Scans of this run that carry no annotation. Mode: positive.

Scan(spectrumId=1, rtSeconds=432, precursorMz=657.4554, mzs=[125.0949, 243.1229, 317.1630, 429.2898, 518.3404, 518.8441, 655.4233, 655.4498, 655.4640, 657.4559], intensities=[4, 5, 4, 4, 8, 4, 7, 4, 6, 100])

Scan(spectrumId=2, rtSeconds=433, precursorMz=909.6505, mzs=[447.2950, 907.5609, 909.6513], intensities=[1, 1, 100])

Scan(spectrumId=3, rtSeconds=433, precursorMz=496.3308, mzs=[147.1122, 243.1217, 313.2806, 381.2740, 457.3215, 481.3499, 493.3206, 496.3302], intensities=[1, 1, 1, 1, 1, 1, 1, 100])

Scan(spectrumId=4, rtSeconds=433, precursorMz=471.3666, mzs=[175.0083, 201.1472, 251.0472, 274.9174, 300.1520, 307.1075, 363.1674, 468.3473, 469.3477, 471.3655], intensities=[1, 1, 3, 1, 1, 2, 2, 2, 2, 100])

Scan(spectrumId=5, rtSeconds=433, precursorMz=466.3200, mzs=[133.1054, 134.0982, 144.0771, 163.1452, 191.1086, 325.2632, 407.3337, 463.3366, 464.3429, 466.3201], intensities=[1, 1, 1, 1, 1, 1, 1, 1, 1, 100])

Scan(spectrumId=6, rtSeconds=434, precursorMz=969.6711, mzs=[105.9653, 149.0965, 207.1066, 363.1743, 505.3644, 521.3513, 966.5769, 967.5834, 967.6373, 969.6697], intensities=[1, 1, 1, 1, 1, 1, 2, 1, 3, 100])

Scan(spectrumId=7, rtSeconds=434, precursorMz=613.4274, mzs=[315.1608, 317.1701, 317.2349, 318.1723, 319.1841, 319.2153, 320.1838, 421.2528, 545.3388, 613.4272], intensities=[5, 49, 6, 6, 5, 6, 5, 6, 5, 100])

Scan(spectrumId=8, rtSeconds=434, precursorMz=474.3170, mzs=[155.1016, 251.0496, 307.1080, 362.1824, 363.1723, 364.1706, 419.2355, 471.3667, 472.3693, 474.3164], intensities=[1, 4, 4, 2, 3, 2, 2, 16, 14, 100])

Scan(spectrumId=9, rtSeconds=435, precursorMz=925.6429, mzs=[211.0908, 523.3574, 524.3605, 525.3619, 617.4293, 922.0064, 923.0119, 923.6156, 923.6629, 925.6425], intensities=[1, 3, 2, 1, 1, 4, 2, 1, 1, 100])

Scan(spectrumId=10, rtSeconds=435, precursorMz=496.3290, mzs=[125.0947, 245.1356, 313.2741, 329.2266, 339.2303, 479.3303, 483.3661, 493.3454, 494.3524, 496.3278], intensities=[6, 12, 10, 6, 6, 8, 7, 10, 7, 100])

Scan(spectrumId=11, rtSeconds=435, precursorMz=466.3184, mzs=[188.1306, 232.7438, 239.2439, 383.3070, 383.3446, 384.3058, 446.3591, 463.3166, 464.3439, 466.3199], intensities=[6, 5, 5, 11, 6, 5, 6, 6, 5, 100])

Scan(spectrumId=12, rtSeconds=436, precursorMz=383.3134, mzs=[143.0287, 154.9407, 156.9919, 201.0673, 201.1618, 227.0369, 257.1323, 343.0463, 346.1468, 383.3149], intensities=[6, 7, 6, 6, 6, 9, 6, 6, 7, 100])

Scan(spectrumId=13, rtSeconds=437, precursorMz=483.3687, mzs=[91.0562, 107.0834, 135.0785, 142.9393, 171.1004, 189.0878, 381.3016, 405.2979, 481.3558, 483.3660], intensities=[14, 14, 21, 23, 15, 18, 16, 15, 100, 43])

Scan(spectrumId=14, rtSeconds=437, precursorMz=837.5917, mzs=[521.3420, 523.3607, 834.5336, 835.5500, 837.5922], intensities=[1, 1, 1, 1, 100])

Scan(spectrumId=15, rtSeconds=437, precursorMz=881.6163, mzs=[383.3207, 438.2302, 485.2476, 523.3597, 524.3647, 707.5403, 877.6038, 879.5792, 879.5947, 881.6163], intensities=[3, 1, 1, 4, 1, 1, 2, 1, 3, 100])

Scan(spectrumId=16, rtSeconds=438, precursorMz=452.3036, mzs=[109.0955, 147.1241, 170.1315, 173.1298, 187.1407, 193.1231, 201.1594, 203.1918, 388.2444, 452.3008], intensities=[10, 10, 10, 10, 11, 9, 10, 10, 9, 100])

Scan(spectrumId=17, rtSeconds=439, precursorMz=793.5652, mzs=[791.5034, 793.5653], intensities=[1, 100])

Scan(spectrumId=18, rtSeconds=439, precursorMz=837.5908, mzs=[117.0875, 184.0729, 295.2286, 381.3327, 571.3756, 587.3547, 834.0073, 834.5341, 835.5692, 837.5913], intensities=[1, 1, 1, 1, 1, 1, 1, 1, 1, 100])

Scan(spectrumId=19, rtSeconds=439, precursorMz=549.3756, mzs=[209.0734, 211.0926, 217.1216, 267.1229, 339.2883, 340.2859, 378.2265, 546.3654, 547.3572, 549.3730], intensities=[11, 38, 11, 9, 8, 10, 9, 9, 16, 100])

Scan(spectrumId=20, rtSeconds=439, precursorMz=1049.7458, mzs=[519.3610, 523.3579, 524.3631, 545.3400, 546.3438, 549.3763, 550.3757, 551.3813, 1047.6886, 1049.7452], intensities=[11, 65, 26, 22, 13, 100, 34, 13, 12, 13])

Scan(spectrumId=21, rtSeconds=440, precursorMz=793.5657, mzs=[535.3002, 790.4677, 790.5126, 791.5366, 791.5460, 793.5643], intensities=[1, 1, 1, 1, 1, 100])

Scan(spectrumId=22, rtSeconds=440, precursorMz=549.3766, mzs=[121.0997, 161.1297, 209.0796, 211.0947, 331.4025, 340.2886, 519.4083, 532.3856, 547.3589, 549.3766], intensities=[11, 8, 10, 25, 7, 7, 7, 8, 24, 100])

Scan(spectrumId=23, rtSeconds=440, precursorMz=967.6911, mzs=[184.0761, 485.2557, 495.3620, 496.3698, 523.3557, 537.3719, 671.4116, 965.5955, 965.6586, 967.6895], intensities=[2, 1, 8, 3, 2, 1, 1, 2, 2, 100])

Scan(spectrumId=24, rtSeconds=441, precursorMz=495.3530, mzs=[157.0966, 183.1002, 236.1571, 239.1296, 313.2733, 381.2767, 439.3109, 492.3635, 493.3507, 495.3497], intensities=[1, 2, 1, 3, 2, 5, 5, 2, 3, 100])

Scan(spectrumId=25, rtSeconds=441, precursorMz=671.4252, mzs=[345.2102, 401.2202, 415.2261, 627.3762, 634.9299, 635.4304, 668.4487, 668.4623, 669.4404, 671.4308], intensities=[7, 8, 8, 7, 9, 7, 7, 10, 38, 100])

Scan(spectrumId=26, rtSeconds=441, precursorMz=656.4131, mzs=[211.0932, 387.2266, 620.3983, 621.3918, 653.4250, 653.4680, 653.7286, 654.0710, 654.4719, 656.4131], intensities=[13, 6, 8, 8, 39, 38, 7, 9, 26, 100])

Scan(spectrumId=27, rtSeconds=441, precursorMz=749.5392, mzs=[747.5045, 749.5392], intensities=[1, 100])

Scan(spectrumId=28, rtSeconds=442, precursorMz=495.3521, mzs=[381.2771, 439.3168, 492.3415, 493.3509], intensities=[100, 57, 46, 94])

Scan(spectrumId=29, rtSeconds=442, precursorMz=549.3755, mzs=[163.0967, 197.1142, 249.0050, 323.1576, 435.7278, 472.3745, 495.7960, 546.3864, 547.3590, 549.3762], intensities=[5, 4, 4, 4, 4, 6, 4, 5, 11, 100])

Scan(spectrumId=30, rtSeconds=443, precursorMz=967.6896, mzs=[965.6351, 967.6908], intensities=[1, 100])

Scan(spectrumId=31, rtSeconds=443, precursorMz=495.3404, mzs=[494.3615, 495.3409, 495.7725], intensities=[1, 100, 1])

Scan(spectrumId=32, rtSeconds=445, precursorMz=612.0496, mzs=[203.0149, 313.1702, 315.1563, 425.3434, 546.3381, 571.4052, 609.4299, 610.4103, 610.4528, 612.0512], intensities=[4, 4, 5, 3, 3, 5, 5, 5, 4, 100])

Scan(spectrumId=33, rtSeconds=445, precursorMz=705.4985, mzs=[233.0977, 401.2257, 403.2593, 585.4183, 702.4566, 702.5102, 703.4515, 703.4692, 703.4861, 703.9664], intensities=[52, 49, 49, 50, 49, 51, 100, 72, 73, 49])

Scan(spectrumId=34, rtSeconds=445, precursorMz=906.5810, mzs=[235.1313, 496.3849, 583.3952, 902.5306, 903.5744, 903.6551, 904.0638, 904.4804, 904.5861, 906.5818], intensities=[8, 6, 5, 7, 10, 12, 5, 5, 6, 100])

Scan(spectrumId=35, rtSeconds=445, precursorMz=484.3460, mzs=[173.1527, 195.1217, 196.1355, 229.8137, 312.2120, 405.3549, 427.3087, 429.2746, 481.3485, 481.3796], intensities=[82, 52, 49, 47, 58, 56, 58, 42, 100, 100])

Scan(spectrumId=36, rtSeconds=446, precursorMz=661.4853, mzs=[159.1169, 335.1729, 361.2306, 401.3373, 407.2464, 495.9648, 659.2715, 659.4033, 659.4507, 661.4872], intensities=[1, 1, 1, 1, 1, 1, 1, 1, 3, 100])

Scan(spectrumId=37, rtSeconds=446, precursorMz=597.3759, mzs=[133.0841, 221.1466, 255.1868, 529.2787, 530.2886, 551.4681, 555.3734, 595.4028, 595.4678, 597.3758], intensities=[4, 5, 5, 7, 4, 4, 4, 5, 6, 100])

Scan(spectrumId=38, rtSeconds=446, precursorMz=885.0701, mzs=[475.3380, 881.5309, 881.5854, 881.6097, 882.4949, 882.5466, 882.5857, 882.6349, 883.2401, 885.0720], intensities=[4, 7, 4, 5, 4, 7, 5, 4, 4, 100])

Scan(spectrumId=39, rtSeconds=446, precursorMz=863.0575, mzs=[294.2184, 603.4454, 683.4668, 725.7880, 859.5587, 859.6124, 860.5682, 860.8726, 861.0467, 863.0573], intensities=[2, 2, 2, 2, 6, 3, 4, 2, 2, 100])

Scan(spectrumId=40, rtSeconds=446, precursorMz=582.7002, mzs=[177.1084, 269.8015, 294.2082, 315.2271, 475.3183, 543.5186, 553.8679, 580.4246, 580.6721, 582.6993], intensities=[5, 3, 2, 3, 3, 3, 3, 3, 3, 100])

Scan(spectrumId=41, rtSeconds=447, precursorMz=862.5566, mzs=[205.0914, 573.3176, 591.4252, 859.5670, 859.6491, 860.0229, 860.5402, 860.5887, 861.0499, 862.5551], intensities=[2, 2, 2, 5, 2, 3, 3, 4, 3, 100])

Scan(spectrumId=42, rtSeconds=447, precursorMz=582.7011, mzs=[273.1467, 279.8220, 333.1826, 528.1599, 533.3428, 558.6758, 579.4100, 580.0138, 580.4224, 582.6993], intensities=[3, 3, 3, 3, 3, 3, 3, 3, 6, 100])

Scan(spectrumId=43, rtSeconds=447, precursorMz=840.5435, mzs=[836.5253, 837.0024, 837.5093, 837.5469, 837.5881, 838.4643, 838.5483, 838.6118, 838.6293, 840.5422], intensities=[2, 2, 2, 2, 3, 2, 2, 2, 2, 100])

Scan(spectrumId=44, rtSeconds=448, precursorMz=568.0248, mzs=[158.9677, 283.1800, 489.3091, 551.4377, 560.3733, 565.3498, 565.3997, 566.0135, 566.3898, 568.0256], intensities=[3, 3, 2, 4, 2, 3, 3, 3, 3, 100])

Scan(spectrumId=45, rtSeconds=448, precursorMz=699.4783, mzs=[261.1389, 335.2190, 400.2403, 401.2281, 535.3268, 663.9539, 680.4401, 696.4936, 697.4767, 699.4775], intensities=[2, 3, 2, 9, 2, 3, 2, 4, 8, 100])

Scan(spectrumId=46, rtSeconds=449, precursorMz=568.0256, mzs=[560.3721, 560.7779, 560.8690, 565.3725, 565.3897, 565.4083, 566.0167, 566.3694, 566.4296, 568.0237], intensities=[4, 4, 4, 9, 7, 4, 4, 5, 7, 100])

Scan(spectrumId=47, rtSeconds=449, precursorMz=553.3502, mzs=[106.0702, 221.1378, 471.3661, 472.3691, 473.3587, 485.3874, 491.3463, 550.3683, 551.3783, 553.3492], intensities=[2, 3, 26, 8, 3, 3, 2, 12, 12, 100])

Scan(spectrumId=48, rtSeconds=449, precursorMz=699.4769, mzs=[171.1004, 401.2272, 403.2450, 663.4447, 663.8969, 663.9490, 696.4644, 696.4849, 697.4634, 699.4757], intensities=[5, 8, 3, 3, 3, 3, 3, 4, 6, 100])

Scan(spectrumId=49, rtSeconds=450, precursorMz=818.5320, mzs=[636.5836, 654.5977, 782.0016, 815.5195, 815.5946, 815.9810, 816.0425, 816.5185, 816.6033, 818.5297], intensities=[3, 3, 1, 3, 2, 3, 2, 2, 1, 100])

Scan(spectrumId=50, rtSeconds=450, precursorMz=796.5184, mzs=[792.9924, 793.4315, 793.4722, 793.4925, 793.5507, 794.0374, 794.4807, 794.5062, 794.5309, 796.5174], intensities=[1, 1, 1, 1, 1, 2, 1, 1, 2, 100])

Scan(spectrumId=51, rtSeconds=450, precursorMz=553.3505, mzs=[225.0763, 273.0583, 471.3630, 473.3790, 524.3622, 550.3644, 551.1970, 551.3430, 551.3794, 553.3517], intensities=[4, 4, 27, 4, 6, 12, 4, 6, 18, 100])

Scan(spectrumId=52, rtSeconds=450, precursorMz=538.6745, mzs=[177.1087, 193.1236, 211.0975, 239.1432, 327.2921, 475.3163, 506.1268, 535.3522, 536.3780, 538.6750], intensities=[3, 3, 3, 2, 3, 3, 3, 6, 5, 100])

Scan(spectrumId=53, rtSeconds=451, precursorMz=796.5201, mzs=[342.2124, 397.3258, 792.5677, 793.4387, 793.5320, 793.6091, 793.9982, 794.4431, 794.5278, 796.5178], intensities=[1, 1, 1, 9, 2, 2, 1, 4, 2, 100])

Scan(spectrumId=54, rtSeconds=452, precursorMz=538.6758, mzs=[109.0982, 353.1869, 460.3066, 489.7292, 521.3699, 522.5237, 523.3887, 535.3748, 536.3812, 538.6770], intensities=[5, 5, 4, 5, 5, 4, 5, 5, 8, 100])

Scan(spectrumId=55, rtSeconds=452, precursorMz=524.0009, mzs=[269.1735, 483.3282, 521.3437, 521.3752, 522.1841, 523.9999], intensities=[3, 4, 3, 8, 4, 100])

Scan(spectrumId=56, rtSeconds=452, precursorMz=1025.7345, mzs=[52.9709, 441.3626, 506.3560, 547.3666, 561.3732, 853.5312, 1023.3362, 1023.6397, 1023.6903, 1025.7360], intensities=[1, 1, 1, 1, 1, 1, 1, 1, 1, 100])

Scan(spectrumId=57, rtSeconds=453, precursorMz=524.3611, mzs=[523.9965, 524.3626, 524.6123, 524.6701], intensities=[4, 100, 1, 2])

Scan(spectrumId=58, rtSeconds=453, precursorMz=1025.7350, mzs=[1025.7358], intensities=[100])

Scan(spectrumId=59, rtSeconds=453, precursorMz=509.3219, mzs=[115.1116, 231.1923, 251.1331, 297.2293, 371.2389, 427.2971, 429.2790, 506.3505, 507.3585, 509.3236], intensities=[5, 4, 6, 7, 5, 4, 5, 25, 28, 100])

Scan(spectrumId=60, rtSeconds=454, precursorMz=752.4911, mzs=[748.5219, 749.4080, 749.5252, 750.4138, 750.4931, 752.4906], intensities=[4, 31, 5, 16, 2, 100])

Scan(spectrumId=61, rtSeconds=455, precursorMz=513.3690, mzs=[115.1144, 173.1535, 174.1571, 231.1925, 371.2391, 429.2838, 445.3132, 485.3503, 511.3943, 513.3665], intensities=[30, 100, 20, 23, 43, 49, 22, 25, 41, 30])

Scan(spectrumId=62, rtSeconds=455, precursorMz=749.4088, mzs=[463.2540, 629.4568, 630.4625, 745.5088, 746.4977, 747.5215, 749.4103], intensities=[4, 16, 6, 5, 5, 98, 100])

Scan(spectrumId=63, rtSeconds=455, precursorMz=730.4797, mzs=[177.1158, 647.4645, 648.4686, 661.3492, 665.4909, 726.9248, 727.4540, 727.7880, 728.4974, 730.4790], intensities=[1, 1, 1, 1, 1, 1, 1, 1, 4, 100])

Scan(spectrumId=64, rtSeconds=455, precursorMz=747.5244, mzs=[267.1199, 629.4588, 630.4648, 708.4638, 708.9638, 709.4677, 709.9651, 710.4665, 745.5088, 747.5235], intensities=[8, 20, 8, 5, 7, 11, 9, 5, 13, 100])

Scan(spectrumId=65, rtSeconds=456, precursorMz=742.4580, mzs=[708.4640, 708.9671, 709.4684, 709.9673], intensities=[100, 86, 31, 10])

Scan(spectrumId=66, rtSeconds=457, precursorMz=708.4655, mzs=[671.4272, 704.4993, 705.3831, 705.5024, 705.9742, 706.3863, 706.5033, 708.4650], intensities=[1, 2, 3, 2, 1, 2, 1, 100])

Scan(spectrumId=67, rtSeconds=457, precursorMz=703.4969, mzs=[283.1088, 387.2534, 401.2314, 419.2311, 421.2779, 585.4357, 665.9387, 700.4842, 701.4800, 703.4970], intensities=[1, 1, 3, 4, 1, 2, 2, 2, 12, 100])

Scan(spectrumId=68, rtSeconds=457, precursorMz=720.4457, mzs=[686.4508, 686.9523, 687.4534, 687.9577, 688.4534], intensities=[100, 84, 30, 18, 5])

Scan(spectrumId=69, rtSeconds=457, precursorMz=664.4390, mzs=[660.4717, 660.9003, 661.4740, 662.3566, 662.4462, 662.4622, 662.4720, 664.4399], intensities=[1, 1, 3, 1, 1, 1, 2, 100])

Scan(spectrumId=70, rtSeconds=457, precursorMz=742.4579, mzs=[686.4521, 687.4591, 708.4659, 708.9662, 709.4700, 709.9677, 738.9656, 739.4996, 739.9616, 740.4927], intensities=[16, 11, 100, 78, 28, 15, 8, 19, 7, 13])

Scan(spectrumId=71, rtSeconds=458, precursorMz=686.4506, mzs=[683.4727, 684.4554, 686.4501], intensities=[1, 1, 100])

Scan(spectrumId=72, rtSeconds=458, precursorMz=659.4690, mzs=[133.0822, 317.1742, 362.2275, 375.1971, 377.2036, 541.4022, 595.3281, 626.4256, 657.4640, 659.4699], intensities=[2, 3, 2, 3, 2, 2, 2, 3, 5, 100])

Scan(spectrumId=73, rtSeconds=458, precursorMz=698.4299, mzs=[664.4360, 664.9371, 665.4382, 665.9426, 695.4582], intensities=[100, 54, 22, 8, 7])

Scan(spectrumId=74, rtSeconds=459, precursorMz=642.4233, mzs=[317.1728, 638.8684, 640.4099, 640.4495, 642.4239], intensities=[1, 1, 1, 1, 100])

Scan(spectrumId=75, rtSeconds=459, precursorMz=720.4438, mzs=[664.4363, 664.9445, 686.4506, 686.9515, 687.4537, 687.9536, 717.4653, 717.4800, 717.5014, 718.4822], intensities=[11, 8, 100, 69, 34, 13, 7, 8, 13, 13])

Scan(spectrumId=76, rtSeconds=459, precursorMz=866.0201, mzs=[430.9220, 507.3695, 664.4304, 664.9341, 686.4464, 687.4360, 862.5522, 862.5853, 863.5743, 866.0193], intensities=[11, 8, 18, 16, 10, 8, 8, 14, 17, 100])

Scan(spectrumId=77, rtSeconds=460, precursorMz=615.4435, mzs=[173.1378, 219.0610, 331.1743, 361.2010, 591.7150, 596.7065, 611.1173, 612.4229, 613.6156, 615.4445], intensities=[2, 2, 2, 3, 2, 2, 2, 3, 2, 100])

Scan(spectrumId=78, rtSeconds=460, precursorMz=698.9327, mzs=[401.2318, 620.9135, 642.4240, 642.9151, 643.4294, 664.4363, 664.9362, 665.4401, 665.9422, 695.4589], intensities=[7, 5, 14, 9, 5, 100, 78, 32, 15, 9])

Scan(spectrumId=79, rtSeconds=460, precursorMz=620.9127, mzs=[619.4163, 619.9218, 620.4125, 620.7733, 620.9143], intensities=[1, 1, 100, 1, 66])

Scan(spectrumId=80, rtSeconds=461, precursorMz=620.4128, mzs=[617.4423, 618.4243, 620.4130], intensities=[1, 1, 100])

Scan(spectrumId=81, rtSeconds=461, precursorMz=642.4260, mzs=[317.1691, 642.4259], intensities=[1, 100])

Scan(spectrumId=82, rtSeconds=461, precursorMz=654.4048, mzs=[620.4105, 620.9125, 621.4138, 621.9135, 651.4424, 652.4444], intensities=[100, 69, 22, 8, 10, 6])

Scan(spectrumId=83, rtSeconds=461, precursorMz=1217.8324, mzs=[121.0997, 164.9611, 561.4205, 691.4311, 806.4614, 1213.7815, 1215.3546, 1215.7908, 1216.2213, 1217.8319], intensities=[1, 1, 1, 1, 1, 1, 1, 1, 1, 100])

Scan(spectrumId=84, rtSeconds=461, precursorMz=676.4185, mzs=[333.1717, 419.2453, 620.4167, 620.9218, 642.4227, 642.9238, 643.4281, 643.9276, 673.4548, 674.4606], intensities=[6, 7, 7, 11, 100, 63, 42, 7, 13, 8])

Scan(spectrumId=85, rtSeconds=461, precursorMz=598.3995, mzs=[596.4141, 596.7018, 598.3994], intensities=[1, 1, 100])

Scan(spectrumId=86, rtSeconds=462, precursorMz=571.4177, mzs=[57.9238, 104.0525, 111.0442, 184.2092, 187.0946, 207.0837, 317.1723, 568.3685, 569.3876, 571.4158], intensities=[8, 7, 8, 8, 8, 7, 9, 7, 8, 100])

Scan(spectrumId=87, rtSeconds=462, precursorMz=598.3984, mzs=[597.4161, 598.3987], intensities=[1, 100])

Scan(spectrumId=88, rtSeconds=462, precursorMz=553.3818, mzs=[545.3085, 550.3329, 550.3757, 550.8369, 551.3893, 553.3813], intensities=[1, 1, 1, 1, 6, 100])

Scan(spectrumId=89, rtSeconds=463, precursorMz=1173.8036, mzs=[254.1265, 463.3101, 645.4432, 650.4123, 665.4694, 824.5908, 1171.6866, 1171.8088, 1172.1428, 1173.8042], intensities=[1, 1, 1, 1, 1, 1, 1, 1, 1, 100])

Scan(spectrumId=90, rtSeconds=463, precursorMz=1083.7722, mzs=[171.1053, 227.9575, 545.3887, 549.3807, 575.3863, 605.4067, 1079.6941, 1079.7335, 1080.6857, 1083.7732], intensities=[1, 1, 1, 1, 1, 1, 1, 1, 1, 100])

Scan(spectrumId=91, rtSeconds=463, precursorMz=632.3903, mzs=[598.3961, 598.8981, 599.4000, 599.9004, 629.4236], intensities=[100, 65, 26, 9, 4])

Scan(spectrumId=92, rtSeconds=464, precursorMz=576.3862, mzs=[573.3815, 574.3752, 574.4171, 576.3870], intensities=[1, 1, 1, 100])

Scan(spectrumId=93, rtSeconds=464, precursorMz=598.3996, mzs=[596.4022, 598.3992], intensities=[1, 100])

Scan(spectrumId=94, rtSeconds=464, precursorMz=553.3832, mzs=[551.3914, 553.3842], intensities=[6, 100])

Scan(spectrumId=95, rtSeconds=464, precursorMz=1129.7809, mzs=[226.9552, 455.2528, 477.3234, 533.3914, 631.4322, 675.4593, 1126.7010, 1126.8197, 1127.7755, 1129.7812], intensities=[1, 1, 1, 1, 1, 1, 1, 1, 1, 100])

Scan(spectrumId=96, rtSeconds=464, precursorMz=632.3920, mzs=[226.9470, 377.2383, 576.3855, 577.3839, 598.3974, 598.8980, 599.4001, 599.9061, 629.4152, 630.4281], intensities=[7, 6, 13, 6, 100, 72, 33, 12, 8, 6])

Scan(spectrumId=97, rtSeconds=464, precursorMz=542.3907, mzs=[115.1139, 173.1537, 185.1337, 231.1955, 313.2046, 387.2703, 429.2757, 445.3047, 539.3422, 539.8501], intensities=[27, 100, 22, 42, 28, 24, 32, 24, 22, 28])

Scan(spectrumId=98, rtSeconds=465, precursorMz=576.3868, mzs=[573.3956, 576.3868], intensities=[1, 100])

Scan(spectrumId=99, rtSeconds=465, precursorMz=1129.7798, mzs=[143.8434, 226.9675, 365.1387, 477.3497, 605.3959, 675.4905, 1127.6312, 1127.7612, 1127.8402, 1129.7783], intensities=[2, 3, 2, 2, 4, 2, 3, 3, 3, 100])

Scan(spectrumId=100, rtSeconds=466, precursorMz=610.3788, mzs=[475.3307, 554.3789, 555.3775, 576.3859, 576.8850, 577.3898, 577.8821, 607.4286, 608.4303, 608.7544], intensities=[8, 9, 9, 100, 63, 34, 13, 11, 8, 7])

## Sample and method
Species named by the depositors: Homo sapiens
Instrument: maXis
Preparation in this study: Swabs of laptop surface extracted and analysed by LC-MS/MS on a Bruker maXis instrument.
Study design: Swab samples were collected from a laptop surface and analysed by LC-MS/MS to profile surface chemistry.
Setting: laptop surface
Material: laptop surface swab
Data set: laptop v3
Accession: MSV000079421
